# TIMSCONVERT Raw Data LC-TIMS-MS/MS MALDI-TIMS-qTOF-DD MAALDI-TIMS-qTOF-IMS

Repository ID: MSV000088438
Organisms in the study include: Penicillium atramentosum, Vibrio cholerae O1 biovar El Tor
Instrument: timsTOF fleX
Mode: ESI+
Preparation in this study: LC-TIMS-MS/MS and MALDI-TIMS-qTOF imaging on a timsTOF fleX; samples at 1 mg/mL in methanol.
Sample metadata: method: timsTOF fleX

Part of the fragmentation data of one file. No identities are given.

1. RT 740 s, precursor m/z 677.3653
```
98.9217/13%
105.0703/12%
105.0719/13%
106.0900/15%
111.0410/25%
142.0662/13%
155.0685/17%
155.0705/6%
185.0804/11%
200.0954/24%
242.0766/15%
347.2019/22%
445.1655/14%
503.2287/12%
505.3082/5%
510.3543/16%
533.0198/10%
561.3065/8%
603.3111/11%
609.3463/11%
609.3541/12%
610.4000/14%
619.3381/9%
669.4111/2%
675.4142/6%
675.4184/11%
675.4225/11%
675.4266/15%
675.4553/9%
677.3582/13%
677.3624/100%
677.3665/44%
677.3705/66%
677.3747/29%
```

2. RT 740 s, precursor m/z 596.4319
```
101.0613/100%
105.0735/11%
145.1263/17%
173.1164/15%
173.1206/32%
174.1305/17%
245.1771/12%
363.3056/13%
403.3238/10%
429.1286/9%
471.2088/8%
472.2178/10%
515.2210/8%
579.4098/9%
581.4314/11%
596.4373/4%
```

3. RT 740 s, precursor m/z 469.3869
```
107.0722/7%
124.0521/8%
247.1332/8%
435.3907/4%
469.3856/33%
469.3891/100%
469.3925/63%
```

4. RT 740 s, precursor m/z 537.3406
```
101.0708/8%
112.0541/9%
127.1139/12%
371.1609/7%
455.2411/4%
501.2773/7%
535.2952/9%
535.3757/6%
537.3336/38%
537.3373/30%
537.3409/83%
537.3446/100%
537.3483/15%
```

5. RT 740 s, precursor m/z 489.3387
```
299.1949/7%
365.1392/4%
489.3446/100%
```

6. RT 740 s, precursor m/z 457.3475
```
119.0882/39%
144.9398/41%
343.2235/19%
357.1720/19%
401.2635/20%
457.3407/60%
457.3542/100%
```

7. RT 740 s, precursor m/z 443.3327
```
108.0884/7%
261.1284/6%
299.1621/5%
299.1730/7%
315.1885/6%
316.1824/5%
316.1909/7%
386.3062/6%
399.2528/36%
400.2575/4%
400.2607/2%
400.2639/8%
403.1334/5%
427.3006/8%
427.3169/8%
428.3106/3%
443.3270/18%
443.3303/16%
443.3336/37%
443.3369/100%
```

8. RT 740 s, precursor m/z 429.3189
```
165.0963/26%
371.1730/23%
429.3152/53%
429.3217/74%
429.3250/100%
```

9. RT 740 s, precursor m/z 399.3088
```
101.0819/8%
121.0658/5%
183.1014/7%
271.1564/1%
271.1642/6%
312.3306/3%
357.1511/2%
383.2838/2%
399.3033/14%
399.3065/25%
399.3097/100%
399.3128/52%
```

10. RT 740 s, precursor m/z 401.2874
```
98.9861/11%
102.0934/11%
102.0997/23%
200.0552/2%
200.0775/8%
244.1315/5%
259.0971/15%
260.0774/9%
299.1675/18%
300.1688/11%
300.1742/12%
301.1717/13%
345.1790/12%
354.1650/9%
401.2825/15%
401.2857/60%
401.2889/100%
401.2920/45%
```

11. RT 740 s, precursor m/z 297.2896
```
100.0771/16%
102.1285/32%
127.1513/21%
186.2238/49%
186.2259/29%
254.2842/11%
254.2867/38%
256.2662/40%
297.2900/32%
297.2927/100%
```

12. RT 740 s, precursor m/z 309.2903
```
100.0787/33%
107.0885/16%
114.0924/27%
126.1323/30%
165.1634/16%
196.2115/27%
210.2259/37%
266.2889/22%
266.2967/37%
309.2911/28%
309.2939/100%
```

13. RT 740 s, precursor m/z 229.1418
```
229.1420/51%
229.1444/100%
```

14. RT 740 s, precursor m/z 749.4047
```
199.1331/25%
420.3679/30%
498.2110/41%
515.2604/25%
610.8842/24%
625.3184/7%
630.3629/26%
673.3665/36%
691.1231/26%
709.4601/30%
724.3493/12%
738.4138/27%
741.0743/16%
745.4644/5%
749.4002/100%
749.4045/100%
749.4088/27%
749.4131/27%
```

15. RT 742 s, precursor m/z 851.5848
```
98.1045/28%
155.1118/22%
198.9971/9%
199.1287/33%
199.1331/27%
199.1376/73%
200.1401/51%
243.1621/28%
281.2541/25%
309.2828/28%
310.2813/17%
421.2301/28%
433.3454/26%
492.4431/11%
554.0854/20%
735.4838/18%
815.5594/22%
832.6254/9%
834.0121/34%
849.6054/29%
851.5919/100%
```

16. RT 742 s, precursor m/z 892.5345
```
105.0671/18%
105.0719/100%
105.0735/32%
106.0738/20%
121.0658/17%
121.0675/42%
122.0729/17%
129.0705/16%
131.0873/11%
132.0916/13%
133.0851/19%
133.0870/16%
133.0888/12%
134.0952/15%
147.0842/16%
177.1084/10%
225.1195/20%
225.1338/18%
278.2225/17%
283.1761/17%
473.6990/10%
549.3158/12%
592.4996/18%
699.4861/13%
738.5212/10%
749.4305/13%
827.1216/11%
869.5786/10%
881.4271/11%
881.5397/12%
886.6613/11%
890.9579/18%
892.5294/13%
892.5341/14%
892.5388/56%
892.5435/90%
```

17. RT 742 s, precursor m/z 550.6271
```
550.6277/15%
550.6314/100%
550.6351/27%
550.6573/1%
550.6685/1%
```

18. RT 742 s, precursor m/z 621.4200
```
116.1065/18%
121.0640/11%
125.0980/15%
133.0870/18%
134.0879/28%
175.0994/23%
177.1147/12%
217.1233/17%
367.1955/10%
385.1733/14%
411.2071/15%
455.2411/18%
456.1418/8%
515.3609/14%
530.3781/16%
541.0655/12%
542.3270/11%
575.3279/13%
602.3722/12%
603.4120/10%
604.4178/9%
619.3656/11%
619.4324/23%
619.4403/15%
619.4442/8%
619.4482/12%
621.4123/28%
621.4163/27%
621.4202/100%
621.4241/43%
621.4281/42%
```

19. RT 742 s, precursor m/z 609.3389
```
350.9131/1%
455.2647/1%
566.2706/1%
607.3936/1%
609.3386/53%
609.3424/100%
609.3463/26%
```

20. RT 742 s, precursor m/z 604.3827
```
121.0658/15%
121.0675/12%
133.0870/10%
151.1015/7%
163.0761/35%
163.0782/31%
163.0802/8%
177.1273/31%
177.1294/74%
177.1315/21%
177.1441/10%
178.1340/9%
207.1009/31%
207.1032/15%
207.1055/11%
207.1123/7%
208.1119/12%
238.1294/12%
263.1624/23%
263.1676/100%
264.1683/15%
264.1812/12%
313.1662/8%
447.0480/7%
475.2343/44%
475.2377/14%
475.2446/8%
475.2618/8%
531.2956/10%
531.2993/14%
531.3102/12%
532.2977/14%
602.4032/13%
604.3829/77%
604.3868/89%
604.3907/62%
```

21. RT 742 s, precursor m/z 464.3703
```
149.0243/100%
149.0263/60%
195.1239/41%
196.1296/49%
198.1531/50%
227.2037/53%
275.1759/50%
293.1791/34%
319.3063/50%
343.3202/44%
419.3220/81%
447.4123/18%
447.4156/47%
447.4189/39%
448.4055/52%
448.4122/22%
449.3832/50%
449.3865/37%
458.1656/31%
```

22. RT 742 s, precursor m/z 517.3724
```
118.0970/21%
118.1227/35%
142.9396/37%
200.2407/22%
245.1944/25%
369.2666/27%
377.2502/11%
500.1140/23%
517.3754/100%
```

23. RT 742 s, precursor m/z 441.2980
```
155.1099/5%
209.1710/6%
287.2245/5%
323.3344/5%
385.1765/1%
397.3542/3%
399.1991/9%
407.3516/3%
424.3788/3%
441.2997/100%
441.3030/51%
```

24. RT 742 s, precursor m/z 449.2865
```
98.0341/15%
111.0376/7%
112.0507/9%
119.0262/2%
127.0373/6%
245.1375/4%
329.0969/3%
348.1094/6%
349.1156/5%
388.8448/2%
413.2220/5%
417.1825/11%
417.1922/2%
447.3521/5%
447.6998/2%
449.2827/26%
449.2894/100%
449.2928/38%
```

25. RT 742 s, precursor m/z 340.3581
```
102.0902/1%
102.0918/1%
102.0934/1%
340.3575/28%
340.3604/100%
```

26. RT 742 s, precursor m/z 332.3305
```
119.0865/83%
133.1034/46%
240.2655/100%
240.2729/80%
```

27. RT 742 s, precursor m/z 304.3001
```
212.2402/3%
213.2428/2%
304.3006/17%
304.3034/100%
```

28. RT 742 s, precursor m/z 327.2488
```
326.1964/1%
326.2963/7%
327.1932/4%
327.2133/6%
327.2476/23%
327.2504/63%
327.2533/100%
327.2561/40%
327.3162/6%
327.3419/6%
```

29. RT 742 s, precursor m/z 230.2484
```
212.2379/12%
212.2425/9%
230.2461/48%
230.2485/100%
230.2509/89%
```

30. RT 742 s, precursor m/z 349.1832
```
96.9232/9%
107.9669/4%
107.9800/5%
111.0210/1%
111.0476/5%
116.0520/8%
138.9083/5%
180.8758/7%
186.0922/4%
199.0952/3%
271.0211/5%
349.1805/26%
349.1835/100%
349.1864/98%
```

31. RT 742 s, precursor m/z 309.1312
```
101.0613/9%
209.1184/4%
277.1718/2%
309.1299/25%
309.1327/100%
309.1355/96%
```

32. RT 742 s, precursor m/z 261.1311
```
261.1309/17%
261.1335/100%
261.1360/50%
261.3072/1%
```

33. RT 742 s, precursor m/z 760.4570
```
105.0703/100%
121.0640/61%
131.0873/71%
133.0851/33%
133.0870/27%
133.0888/64%
148.0863/27%
149.0976/38%
164.1252/57%
210.1435/45%
311.1002/40%
428.7489/11%
565.0679/31%
593.4000/25%
699.2646/19%
744.4508/32%
760.4547/31%
760.4590/65%
760.4634/55%
760.4677/42%
```

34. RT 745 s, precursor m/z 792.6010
```
97.0695/3%
100.1135/5%
128.1440/4%
128.1458/17%
129.1011/3%
129.1442/3%
130.1572/15%
130.1590/23%
130.1608/100%
130.1626/57%
131.1633/11%
131.1652/7%
131.1670/7%
493.3904/3%
775.6513/3%
792.6125/8%
```

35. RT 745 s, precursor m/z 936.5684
```
105.0703/100%
105.0719/56%
105.0735/23%
106.0770/25%
131.0873/26%
133.0851/23%
133.0870/17%
133.0888/40%
133.0906/20%
133.1034/26%
134.0915/23%
135.0925/15%
145.1244/15%
146.0702/22%
147.0823/43%
148.0863/33%
163.0782/18%
175.0952/20%
199.1354/43%
225.1290/13%
343.7741/15%
370.7500/22%
526.1504/14%
592.4996/13%
651.8083/20%
654.4658/15%
713.4306/23%
729.4321/8%
735.5309/20%
798.5674/12%
920.5051/14%
936.5594/46%
936.5642/50%
936.5691/65%
936.5739/19%
936.5787/69%
```

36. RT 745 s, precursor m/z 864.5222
```
105.0687/34%
105.0703/100%
105.0719/34%
105.0735/41%
106.0738/45%
106.0754/11%
116.1116/12%
117.0911/11%
131.0747/13%
133.0870/73%
133.0888/20%
133.0906/22%
133.0924/12%
147.0804/23%
147.0823/11%
177.1168/17%
181.1076/30%
224.1059/15%
296.7970/13%
609.4828/12%
667.7930/16%
743.5457/15%
759.2349/13%
765.5486/15%
765.5530/11%
768.5510/16%
796.4343/12%
809.5862/15%
813.5479/15%
830.4062/14%
858.4028/12%
861.4984/12%
864.5206/36%
864.5252/99%
864.5298/31%
864.5345/17%
```

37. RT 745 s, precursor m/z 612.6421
```
610.6343/7%
612.6353/24%
612.6470/100%
```

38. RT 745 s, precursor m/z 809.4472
```
105.0719/7%
123.9430/10%
356.2140/7%
450.4088/4%
583.3306/5%
584.3997/3%
609.3463/7%
639.9529/5%
640.3328/3%
641.2448/3%
643.4196/6%
651.4130/5%
771.3837/4%
773.2853/1%
807.4294/3%
809.4379/20%
809.4424/40%
809.4469/100%
809.4514/31%
809.4559/27%
```

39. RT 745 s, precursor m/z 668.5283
```
95.0853/3%
99.1151/24%
100.0756/21%
103.0392/26%
123.0806/12%
157.0902/21%
251.1265/18%
399.2244/33%
419.3867/16%
443.1473/12%
447.2050/13%
481.3860/29%
523.4280/18%
526.3171/13%
575.3317/20%
624.5125/18%
625.5199/9%
629.4110/15%
666.4664/11%
668.5201/23%
668.5282/45%
668.5323/54%
668.5364/100%
```

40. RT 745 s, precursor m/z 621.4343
```
96.9248/2%
97.1038/2%
99.0821/6%
99.0852/2%
100.0866/2%
109.1028/1%
130.1554/1%
164.1110/1%
171.1034/2%
211.0975/4%
355.2900/2%
367.1712/1%
406.2615/2%
434.3329/1%
455.3220/1%
505.3473/2%
505.3508/1%
533.3848/1%
537.3116/2%
565.4211/2%
601.4572/1%
604.3945/1%
619.4010/2%
619.4128/1%
619.4167/1%
619.4207/2%
619.4246/3%
619.4561/1%
621.4281/14%
621.4320/22%
621.4360/100%
621.4399/29%
```
